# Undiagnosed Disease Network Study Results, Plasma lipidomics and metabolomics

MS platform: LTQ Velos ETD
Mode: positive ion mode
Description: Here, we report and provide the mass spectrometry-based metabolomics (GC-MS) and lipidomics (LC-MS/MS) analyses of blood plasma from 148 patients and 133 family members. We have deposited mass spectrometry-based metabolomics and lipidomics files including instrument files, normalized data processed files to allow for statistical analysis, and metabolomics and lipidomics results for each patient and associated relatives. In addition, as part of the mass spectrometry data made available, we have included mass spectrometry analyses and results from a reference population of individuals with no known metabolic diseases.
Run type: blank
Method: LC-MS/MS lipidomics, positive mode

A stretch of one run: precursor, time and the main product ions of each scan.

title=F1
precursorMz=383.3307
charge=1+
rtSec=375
Ion m/z | intensity
157.122 | 8.1
163.124 | 8.0
175.141 | 5.6
177.217 | 4.6
203.113 | 5.6
213.236 | 6.8
239.090 | 6.6
247.251 | 7.5
253.192 | 5.6
271.148 | 13.1
295.222 | 4.5
301.076 | 7.3
322.867 | 13.4
325.077 | 5.9
341.066 | 4.5
355.284 | 7.7
365.281 | 100.0
366.230 | 6.1
END

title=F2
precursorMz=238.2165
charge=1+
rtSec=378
Ion m/z | intensity
80.998 | 34.9
113.018 | 9.8
122.976 | 27.8
138.182 | 20.5
155.884 | 4.2
162.161 | 19.8
166.178 | 17.4
169.109 | 16.0
178.144 | 47.2
179.045 | 22.3
180.199 | 26.0
181.019 | 14.6
196.209 | 100.0
197.028 | 10.0
202.170 | 11.6
215.175 | 8.6
220.249 | 49.7
END

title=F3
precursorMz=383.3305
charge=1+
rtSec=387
Ion m/z | intensity
81.070 | 9.3
157.092 | 15.1
163.125 | 14.4
189.120 | 10.1
191.207 | 7.7
239.227 | 8.0
253.253 | 13.9
271.331 | 10.1
297.280 | 20.2
299.000 | 6.8
323.107 | 24.8
325.343 | 15.2
337.302 | 7.0
341.083 | 9.8
347.220 | 7.5
355.323 | 8.3
365.363 | 100.0
366.295 | 7.4
END

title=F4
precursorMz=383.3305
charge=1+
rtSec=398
Ion m/z | intensity
105.113 | 5.1
123.098 | 7.0
157.178 | 8.4
163.154 | 10.5
219.264 | 5.5
229.118 | 5.0
239.211 | 8.3
271.208 | 8.8
285.357 | 7.2
297.777 | 7.8
301.110 | 6.4
309.201 | 5.2
323.041 | 11.9
325.391 | 9.8
337.307 | 8.1
355.385 | 6.0
365.242 | 100.0
366.134 | 13.7
END

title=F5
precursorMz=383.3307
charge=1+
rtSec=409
Ion m/z | intensity
109.131 | 5.3
157.156 | 14.8
161.136 | 5.8
175.178 | 5.8
197.156 | 5.8
239.263 | 8.0
253.254 | 5.9
257.303 | 8.4
271.214 | 13.5
299.174 | 10.6
301.194 | 7.5
323.137 | 10.3
325.280 | 5.6
337.336 | 5.3
347.340 | 7.0
355.371 | 6.3
365.331 | 100.0
366.340 | 22.8
END

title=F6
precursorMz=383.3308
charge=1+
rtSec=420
Ion m/z | intensity
123.052 | 6.4
143.113 | 5.7
145.021 | 5.6
149.089 | 6.8
157.052 | 11.4
163.122 | 8.7
199.086 | 5.1
239.261 | 6.0
247.139 | 11.5
253.202 | 11.7
298.991 | 9.8
301.199 | 7.5
323.036 | 19.2
325.285 | 7.1
339.143 | 5.1
341.323 | 7.1
365.305 | 100.0
366.197 | 6.2
END

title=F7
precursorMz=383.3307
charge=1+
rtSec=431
Ion m/z | intensity
135.158 | 4.9
147.110 | 5.3
157.113 | 11.0
163.049 | 8.0
175.091 | 8.3
239.213 | 6.6
253.210 | 5.8
271.194 | 6.8
285.161 | 9.0
295.206 | 5.3
297.806 | 5.3
299.011 | 7.6
301.208 | 8.9
323.044 | 19.9
325.197 | 19.3
347.284 | 6.7
365.298 | 100.0
366.174 | 8.2
END

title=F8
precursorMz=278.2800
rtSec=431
Ion m/z | intensity
97.997 | 29.1
107.951 | 14.2
109.077 | 13.6
121.038 | 9.7
153.023 | 10.1
156.203 | 27.3
193.131 | 28.3
201.170 | 16.9
205.171 | 17.0
218.278 | 27.0
218.943 | 18.2
220.990 | 67.6
232.202 | 14.4
237.262 | 51.7
251.232 | 30.4
260.143 | 100.0
261.182 | 42.0
262.273 | 12.1
END

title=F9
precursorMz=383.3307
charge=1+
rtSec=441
Ion m/z | intensity
109.115 | 5.4
151.191 | 4.3
157.205 | 7.5
175.179 | 8.5
241.071 | 4.7
253.150 | 4.1
271.217 | 5.9
281.299 | 4.7
285.310 | 7.6
295.231 | 7.9
298.865 | 5.0
301.227 | 11.6
307.069 | 4.7
323.159 | 12.8
365.307 | 100.0
366.335 | 4.2
END

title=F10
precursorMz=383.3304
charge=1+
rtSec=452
Ion m/z | intensity
81.038 | 7.3
157.140 | 9.0
175.191 | 11.0
211.205 | 9.1
213.247 | 5.6
239.204 | 7.2
247.214 | 10.6
253.198 | 7.9
257.116 | 5.6
285.238 | 6.3
297.748 | 5.4
299.017 | 11.0
300.761 | 9.3
323.229 | 16.8
325.212 | 14.2
355.392 | 5.5
365.273 | 100.0
366.287 | 7.6
END

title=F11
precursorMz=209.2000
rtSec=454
Ion m/z | intensity
100.064 | 5.1
139.064 | 16.4
149.000 | 100.0
151.150 | 6.5
167.099 | 62.4
191.098 | 88.5
END

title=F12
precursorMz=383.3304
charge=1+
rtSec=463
Ion m/z | intensity
157.143 | 13.3
163.152 | 9.9
171.122 | 9.0
203.157 | 6.3
211.117 | 8.3
225.265 | 6.9
239.271 | 8.6
247.077 | 14.6
271.293 | 8.4
285.288 | 6.9
299.088 | 8.4
301.109 | 17.1
323.094 | 14.2
324.037 | 6.2
325.112 | 10.8
351.310 | 7.0
365.368 | 100.0
366.314 | 20.2
END

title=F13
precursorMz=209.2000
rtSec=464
Ion m/z | intensity
139.127 | 7.8
149.002 | 100.0
166.966 | 46.9
191.065 | 92.7
END

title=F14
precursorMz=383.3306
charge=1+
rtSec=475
Ion m/z | intensity
81.109 | 6.0
149.099 | 8.5
157.089 | 11.1
161.004 | 6.6
163.139 | 11.6
171.066 | 5.7
215.256 | 5.4
247.265 | 21.8
257.254 | 10.7
271.197 | 10.5
285.036 | 7.6
298.878 | 13.9
323.245 | 15.9
325.120 | 12.8
336.936 | 6.7
347.290 | 8.2
365.245 | 100.0
366.292 | 10.7
END

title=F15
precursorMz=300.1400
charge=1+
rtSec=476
Ion m/z | intensity
134.030 | 6.6
153.163 | 5.6
156.195 | 9.9
168.116 | 22.7
181.064 | 7.0
182.116 | 7.4
187.121 | 5.1
198.844 | 8.0
238.153 | 7.3
239.096 | 12.7
240.238 | 28.5
241.158 | 14.2
242.001 | 9.2
258.264 | 19.2
259.299 | 5.5
264.229 | 13.1
272.335 | 6.2
282.216 | 100.0
END

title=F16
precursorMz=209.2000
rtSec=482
Ion m/z | intensity
139.104 | 10.5
149.001 | 100.0
167.121 | 36.4
182.172 | 9.5
191.036 | 76.2
END

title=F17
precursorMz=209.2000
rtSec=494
Ion m/z | intensity
135.173 | 5.0
149.111 | 100.0
167.086 | 46.9
182.213 | 13.3
189.991 | 6.6
191.062 | 87.6
END

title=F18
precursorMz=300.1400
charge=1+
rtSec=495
Ion m/z | intensity
83.014 | 8.4
100.132 | 8.2
178.126 | 9.2
221.988 | 6.5
230.073 | 6.2
240.246 | 39.3
241.145 | 16.6
242.204 | 6.0
251.971 | 5.9
254.271 | 27.9
257.029 | 35.9
258.747 | 14.3
263.948 | 24.4
272.273 | 26.9
281.347 | 14.1
282.280 | 100.0
283.305 | 94.4
291.884 | 12.2
END

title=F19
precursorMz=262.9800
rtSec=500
Ion m/z | intensity
104.992 | 100.0
128.954 | 4.5
132.138 | 17.8
180.979 | 7.8
204.940 | 10.7
END

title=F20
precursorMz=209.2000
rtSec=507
Ion m/z | intensity
139.105 | 5.5
148.994 | 100.0
151.048 | 5.4
167.105 | 65.0
182.175 | 4.7
191.032 | 97.4
END

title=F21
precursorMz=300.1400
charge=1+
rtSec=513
Ion m/z | intensity
101.028 | 10.2
169.210 | 11.2
174.126 | 10.8
197.101 | 12.9
198.021 | 12.3
199.011 | 9.8
228.130 | 9.9
240.885 | 15.1
242.086 | 19.5
243.102 | 14.3
245.214 | 8.3
258.223 | 16.8
264.299 | 9.9
265.210 | 20.4
265.847 | 16.9
270.228 | 9.1
282.147 | 76.9
283.197 | 100.0
END

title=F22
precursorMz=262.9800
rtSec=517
Ion m/z | intensity
104.992 | 100.0
132.138 | 22.0
180.979 | 6.9
204.940 | 8.9
END

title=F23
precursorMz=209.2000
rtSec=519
Ion m/z | intensity
139.133 | 6.1
148.985 | 100.0
151.065 | 4.0
167.086 | 53.2
191.058 | 95.5
END

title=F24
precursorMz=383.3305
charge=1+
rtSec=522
Ion m/z | intensity
149.134 | 7.9
157.072 | 6.5
163.177 | 10.6
175.075 | 8.6
189.065 | 8.4
197.087 | 8.8
243.125 | 7.2
247.196 | 18.8
271.076 | 7.6
295.206 | 7.8
297.850 | 11.0
298.937 | 7.8
301.225 | 14.5
323.133 | 14.3
325.066 | 18.8
355.375 | 10.7
365.228 | 100.0
366.186 | 16.7
END

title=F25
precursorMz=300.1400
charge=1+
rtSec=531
Ion m/z | intensity
91.036 | 5.6
164.985 | 8.0
204.107 | 5.1
205.253 | 4.3
211.125 | 7.7
214.861 | 25.8
218.840 | 8.2
231.839 | 5.8
240.138 | 17.6
242.889 | 8.1
252.257 | 5.4
254.880 | 8.3
256.045 | 14.8
259.027 | 15.3
264.201 | 16.0
268.030 | 8.3
282.153 | 64.0
283.262 | 100.0
END

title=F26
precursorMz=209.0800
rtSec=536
Ion m/z | intensity
149.034 | 100.0
163.156 | 4.4
166.977 | 46.8
191.051 | 92.7
192.050 | 5.7
END

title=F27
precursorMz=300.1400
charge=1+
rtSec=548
Ion m/z | intensity
169.971 | 4.7
171.107 | 4.7
199.098 | 7.1
200.200 | 6.3
221.241 | 4.3
240.135 | 18.8
241.012 | 17.9
243.127 | 11.2
254.266 | 11.2
256.053 | 4.3
257.929 | 4.6
262.866 | 4.2
265.156 | 9.1
268.326 | 14.1
271.937 | 9.2
282.267 | 85.2
283.260 | 100.0
END

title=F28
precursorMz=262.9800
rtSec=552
Ion m/z | intensity
104.992 | 100.0
128.953 | 4.5
132.138 | 20.0
180.979 | 6.9
204.940 | 9.3
END

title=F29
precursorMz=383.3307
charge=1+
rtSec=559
Ion m/z | intensity
109.120 | 7.1
156.999 | 9.8
163.130 | 6.4
175.150 | 5.7
197.088 | 6.2
239.228 | 7.0
247.230 | 8.6
253.185 | 6.1
262.982 | 5.3
271.190 | 7.7
298.873 | 10.0
301.068 | 14.0
323.154 | 7.7
324.240 | 7.3
325.207 | 6.4
338.919 | 5.5
365.235 | 100.0
366.354 | 8.4
END

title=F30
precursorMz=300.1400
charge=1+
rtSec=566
Ion m/z | intensity
96.091 | 6.6
132.937 | 5.7
151.184 | 5.4
158.100 | 10.2
169.163 | 6.2
199.102 | 10.3
200.238 | 14.7
215.187 | 10.9
240.058 | 10.5
241.068 | 12.0
256.019 | 5.3
259.223 | 13.9
264.211 | 7.7
265.172 | 5.3
272.215 | 11.2
281.226 | 10.9
282.246 | 100.0
283.252 | 64.0
END

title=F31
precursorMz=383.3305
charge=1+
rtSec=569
Ion m/z | intensity
121.085 | 6.1
157.145 | 16.1
163.154 | 17.8
190.830 | 7.5
213.180 | 8.9
239.292 | 9.0
247.173 | 24.5
253.255 | 14.1
271.158 | 16.4
295.200 | 5.6
298.859 | 10.7
301.000 | 17.3
323.197 | 28.2
324.115 | 8.8
325.157 | 10.7
355.440 | 16.9
365.293 | 100.0
366.265 | 11.1
END

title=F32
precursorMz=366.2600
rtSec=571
Ion m/z | intensity
212.202 | 7.9
251.292 | 7.6
254.283 | 7.9
279.231 | 60.3
281.013 | 59.5
282.285 | 25.3
284.039 | 10.0
284.956 | 8.8
306.078 | 8.2
307.354 | 10.1
308.175 | 17.3
309.123 | 7.2
310.329 | 15.4
330.159 | 11.4
331.400 | 46.9
334.360 | 7.2
348.410 | 70.4
349.408 | 100.0
END

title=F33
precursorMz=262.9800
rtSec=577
Ion m/z | intensity
104.992 | 100.0
128.953 | 4.8
132.138 | 23.6
180.979 | 7.3
204.940 | 9.3
END

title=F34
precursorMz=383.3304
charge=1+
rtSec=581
Ion m/z | intensity
145.085 | 7.8
163.172 | 9.7
173.204 | 6.9
213.184 | 6.7
225.212 | 7.8
229.244 | 9.8
239.285 | 9.0
247.202 | 13.9
253.234 | 9.1
271.119 | 7.3
298.883 | 14.6
300.879 | 18.0
323.168 | 15.7
324.173 | 8.5
325.175 | 12.8
355.407 | 9.6
365.300 | 100.0
366.233 | 12.3
END

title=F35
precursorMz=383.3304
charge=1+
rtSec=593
Ion m/z | intensity
107.044 | 5.9
157.139 | 12.4
163.033 | 6.3
173.164 | 5.7
175.164 | 11.0
185.161 | 5.8
213.214 | 10.2
239.163 | 6.9
247.285 | 7.6
253.181 | 8.8
285.298 | 7.6
299.066 | 6.1
309.014 | 6.5
323.173 | 13.3
325.164 | 8.9
341.288 | 6.2
365.242 | 100.0
366.299 | 11.2
END

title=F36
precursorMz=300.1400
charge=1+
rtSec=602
Ion m/z | intensity
129.017 | 4.8
139.156 | 6.3
198.131 | 7.6
199.193 | 12.7
215.049 | 6.6
240.101 | 7.7
241.202 | 18.8
242.109 | 7.8
244.104 | 9.6
256.157 | 8.0
258.243 | 15.8
259.206 | 6.4
264.332 | 4.0
272.292 | 6.2
274.900 | 9.8
282.287 | 100.0
283.311 | 72.0
END

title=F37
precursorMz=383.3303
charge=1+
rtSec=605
Ion m/z | intensity
107.028 | 5.9
157.045 | 7.2
163.207 | 7.6
187.227 | 4.9
213.254 | 5.9
239.197 | 8.2
247.271 | 5.2
253.167 | 5.1
271.265 | 6.8
283.221 | 4.4
285.158 | 4.9
323.129 | 7.4
324.399 | 10.1
327.205 | 5.1
365.264 | 100.0
366.263 | 6.4
END

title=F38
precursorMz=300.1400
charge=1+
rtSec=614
Ion m/z | intensity
80.979 | 8.1
169.128 | 19.7
199.137 | 8.6
200.122 | 8.7
226.022 | 19.0
240.079 | 9.8
241.047 | 58.4
241.994 | 19.9
242.948 | 17.7
245.185 | 9.7
246.191 | 13.0
254.133 | 42.8
255.875 | 18.4
257.179 | 8.8
258.203 | 29.3
263.968 | 22.0
282.250 | 100.0
283.246 | 84.5
END

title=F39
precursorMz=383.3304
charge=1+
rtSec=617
Ion m/z | intensity
147.191 | 8.2
157.160 | 9.8
159.099 | 5.9
175.154 | 7.3
201.189 | 6.6
239.201 | 7.3
247.149 | 12.8
271.151 | 5.9
295.231 | 6.1
298.981 | 7.0
301.177 | 14.8
323.181 | 18.6
324.134 | 6.4
325.148 | 11.1
341.271 | 8.2
355.292 | 11.1
365.256 | 100.0
366.431 | 16.7
END

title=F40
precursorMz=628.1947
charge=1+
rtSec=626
Ion m/z | intensity
329.199 | 12.3
383.175 | 15.9
415.340 | 16.9
542.936 | 100.0
543.977 | 29.7
544.707 | 13.6
545.706 | 38.8
546.536 | 56.0
547.239 | 26.8
567.631 | 31.7
568.277 | 33.7
570.034 | 37.4
571.028 | 19.1
584.260 | 28.1
588.938 | 15.9
610.597 | 50.0
611.452 | 84.6
619.972 | 14.0
END

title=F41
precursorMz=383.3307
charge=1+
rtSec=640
Ion m/z | intensity
81.106 | 6.1
157.127 | 12.4
175.068 | 6.0
185.210 | 5.7
199.175 | 6.2
219.247 | 6.2
225.218 | 5.7
239.215 | 6.2
253.212 | 8.1
257.184 | 6.3
271.197 | 7.8
298.872 | 12.2
301.177 | 12.0
323.278 | 27.1
340.959 | 6.7
365.325 | 100.0
366.317 | 14.4
383.328 | 92.1
END

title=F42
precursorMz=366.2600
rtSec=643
Ion m/z | intensity
212.241 | 20.5
254.310 | 9.4
268.301 | 9.7
278.325 | 30.4
279.194 | 68.2
279.822 | 13.7
280.993 | 38.4
282.018 | 26.2
285.032 | 20.0
306.045 | 18.7
307.069 | 10.2
308.175 | 13.2
309.074 | 28.8
330.326 | 15.2
331.394 | 82.5
338.365 | 12.7
348.301 | 100.0
349.405 | 92.6
END

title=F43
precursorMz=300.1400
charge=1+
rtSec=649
Ion m/z | intensity
134.004 | 10.8
167.211 | 9.7
179.018 | 4.6
218.052 | 7.0
219.013 | 8.2
238.021 | 4.7
241.133 | 6.7
254.281 | 7.4
259.033 | 4.9
264.325 | 5.0
272.220 | 8.0
282.247 | 100.0
283.350 | 65.1
285.274 | 4.4
END

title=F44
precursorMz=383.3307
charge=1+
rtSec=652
Ion m/z | intensity
157.158 | 9.2
175.139 | 9.7
211.267 | 7.4
213.257 | 8.5
229.174 | 6.7
247.311 | 17.2
252.995 | 10.2
257.099 | 7.3
271.296 | 9.2
297.079 | 6.4
301.090 | 17.3
323.259 | 24.8
325.230 | 7.8
341.228 | 10.8
355.439 | 10.8
365.371 | 100.0
366.272 | 9.4
383.335 | 85.5
END

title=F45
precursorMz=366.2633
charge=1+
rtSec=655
Ion m/z | intensity
172.189 | 6.6
191.175 | 5.0
213.221 | 6.6
240.238 | 9.9
268.319 | 11.0
279.153 | 54.2
280.974 | 46.7
282.166 | 20.2
284.837 | 31.9
296.288 | 6.7
298.211 | 8.0
306.204 | 6.6
308.919 | 14.7
313.332 | 6.4
330.351 | 5.2
331.374 | 34.6
348.243 | 42.3
349.310 | 100.0
END

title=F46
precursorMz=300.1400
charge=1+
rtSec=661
Ion m/z | intensity
158.159 | 4.0
215.116 | 15.6
221.940 | 4.3
239.267 | 4.4
240.185 | 30.8
258.172 | 7.0
260.097 | 4.9
264.252 | 4.9
265.269 | 8.6
268.233 | 9.1
272.209 | 5.5
282.254 | 100.0
283.286 | 70.9
END

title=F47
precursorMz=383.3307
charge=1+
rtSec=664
Ion m/z | intensity
135.076 | 5.8
157.136 | 14.5
161.155 | 6.3
165.114 | 5.9
175.205 | 8.2
199.244 | 6.4
213.191 | 6.3
298.016 | 6.8
299.012 | 8.8
301.089 | 10.8
309.288 | 7.7
313.327 | 7.2
319.213 | 8.3
323.242 | 22.4
325.259 | 10.2
339.071 | 6.8
365.337 | 100.0
366.310 | 20.0
END

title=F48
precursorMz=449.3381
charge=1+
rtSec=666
Ion m/z | intensity
129.004 | 11.7
285.003 | 10.1
319.233 | 16.1
331.245 | 15.0
349.205 | 14.7
351.133 | 9.1
363.980 | 75.6
365.046 | 36.6
367.015 | 51.1
387.154 | 17.5
390.390 | 16.5
391.208 | 25.8
392.081 | 15.9
407.322 | 20.4
413.397 | 16.6
431.409 | 100.0
438.285 | 13.9
440.431 | 10.0
END

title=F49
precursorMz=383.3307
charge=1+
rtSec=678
Ion m/z | intensity
135.110 | 6.0
157.115 | 12.0
163.201 | 7.4
191.220 | 5.8
239.288 | 8.4
247.284 | 7.4
253.215 | 7.7
267.225 | 7.3
271.304 | 7.5
283.197 | 5.4
298.980 | 8.1
303.322 | 5.1
323.130 | 47.3
324.183 | 9.8
325.212 | 16.1
355.414 | 6.2
365.259 | 100.0
366.281 | 8.3
END

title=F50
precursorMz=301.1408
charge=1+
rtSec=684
Ion m/z | intensity
103.091 | 11.3
132.122 | 8.6
135.074 | 5.2
144.847 | 17.1
184.129 | 21.8
188.170 | 5.5
189.195 | 10.9
211.147 | 12.2
217.110 | 11.3
219.078 | 8.6
227.212 | 24.9
237.107 | 19.4
240.911 | 53.6
245.253 | 19.3
257.255 | 11.5
265.185 | 17.5
273.254 | 10.1
283.259 | 100.0
END

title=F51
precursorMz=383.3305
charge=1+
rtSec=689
Ion m/z | intensity
95.079 | 8.4
157.056 | 14.7
163.190 | 19.1
185.178 | 10.0
201.023 | 9.8
213.226 | 10.0
247.197 | 19.2
271.287 | 12.9
295.259 | 9.6
296.227 | 10.4
297.939 | 9.3
298.957 | 9.7
301.106 | 12.9
323.189 | 27.3
339.189 | 9.2
341.048 | 7.7
365.417 | 100.0
366.302 | 10.7
END

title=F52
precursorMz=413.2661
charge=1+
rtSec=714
Ion m/z | intensity
301.132 | 89.1
302.101 | 6.0
395.388 | 9.2
413.272 | 100.0
END

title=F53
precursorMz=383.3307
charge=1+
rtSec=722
Ion m/z | intensity
107.003 | 6.4
129.006 | 6.4
157.022 | 9.9
161.146 | 6.5
163.134 | 6.8
203.065 | 6.2
225.237 | 6.5
239.302 | 6.3
247.258 | 17.3
253.280 | 7.2
285.353 | 8.8
299.028 | 9.6
309.248 | 9.5
323.096 | 16.9
324.179 | 10.9
325.143 | 16.9
365.285 | 100.0
366.286 | 10.6
END

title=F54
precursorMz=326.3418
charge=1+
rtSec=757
Ion m/z | intensity
133.073 | 5.6
142.105 | 4.5
200.055 | 4.2
238.988 | 39.6
239.752 | 6.5
241.107 | 6.9
241.989 | 6.4
245.021 | 28.3
251.122 | 14.0
265.255 | 21.7
267.272 | 16.4
269.179 | 5.7
280.340 | 10.5
281.801 | 5.9
285.006 | 15.8
298.261 | 7.6
308.310 | 100.0
309.197 | 19.5
END

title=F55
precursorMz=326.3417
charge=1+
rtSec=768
Ion m/z | intensity
175.036 | 5.7
183.148 | 6.0
211.213 | 7.0
239.163 | 27.9
240.795 | 19.2
242.098 | 11.7
245.038 | 32.4
251.016 | 12.4
265.264 | 13.5
266.180 | 20.1
267.143 | 24.6
268.160 | 7.3
268.985 | 10.8
278.186 | 9.3
281.276 | 9.2
290.166 | 8.1
291.166 | 5.9
308.230 | 100.0
END

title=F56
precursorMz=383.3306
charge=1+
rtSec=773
Ion m/z | intensity
135.159 | 6.1
145.156 | 7.5
157.188 | 10.9
159.141 | 6.1
163.050 | 14.3
191.134 | 6.1
243.280 | 7.2
247.309 | 15.0
253.143 | 6.5
271.301 | 8.2
299.007 | 7.4
301.060 | 16.5
323.115 | 17.5
324.180 | 10.1
325.176 | 12.4
339.040 | 6.2
341.314 | 6.7
365.327 | 100.0
END

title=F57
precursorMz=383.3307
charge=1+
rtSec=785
Ion m/z | intensity
149.168 | 5.2
157.088 | 10.7
175.175 | 7.2
183.194 | 6.7
239.287 | 9.4
243.245 | 10.3
247.189 | 17.0
253.167 | 10.7
257.233 | 10.2
271.090 | 7.6
297.769 | 11.4
301.062 | 6.5
323.215 | 19.2
324.184 | 5.7
325.155 | 8.7
337.179 | 5.7
365.274 | 100.0
366.140 | 14.0
END

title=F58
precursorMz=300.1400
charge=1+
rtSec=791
Ion m/z | intensity
130.027 | 8.5
197.137 | 18.3
198.036 | 19.6
198.986 | 8.4
204.215 | 7.7
204.983 | 19.0
210.078 | 6.9
215.095 | 36.3
239.020 | 7.9
240.115 | 33.7
242.074 | 32.6
254.268 | 19.3
258.306 | 13.0
263.934 | 12.0
265.206 | 27.6
273.125 | 7.4
282.185 | 80.7
283.260 | 100.0
END

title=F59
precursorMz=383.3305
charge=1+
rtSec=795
Ion m/z | intensity
128.951 | 5.4
145.171 | 5.1
157.165 | 8.7
175.163 | 6.4
199.229 | 5.6
211.239 | 5.1
229.215 | 8.2
239.158 | 5.7
271.302 | 9.9
273.229 | 5.6
285.352 | 7.9
298.021 | 9.8
299.082 | 5.1
322.653 | 5.5
323.334 | 13.4
325.324 | 8.2
365.315 | 100.0
366.282 | 8.6
END

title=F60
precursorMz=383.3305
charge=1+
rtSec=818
Ion m/z | intensity
149.182 | 5.9
157.160 | 11.2
239.138 | 8.8
243.132 | 7.6
247.223 | 10.9
253.238 | 6.0
257.213 | 6.3
271.201 | 7.7
297.341 | 8.5
298.053 | 6.4
298.896 | 4.3
301.048 | 5.8
302.048 | 4.6
323.138 | 9.7
325.254 | 5.6
327.185 | 5.1
365.275 | 100.0
366.379 | 6.4
END
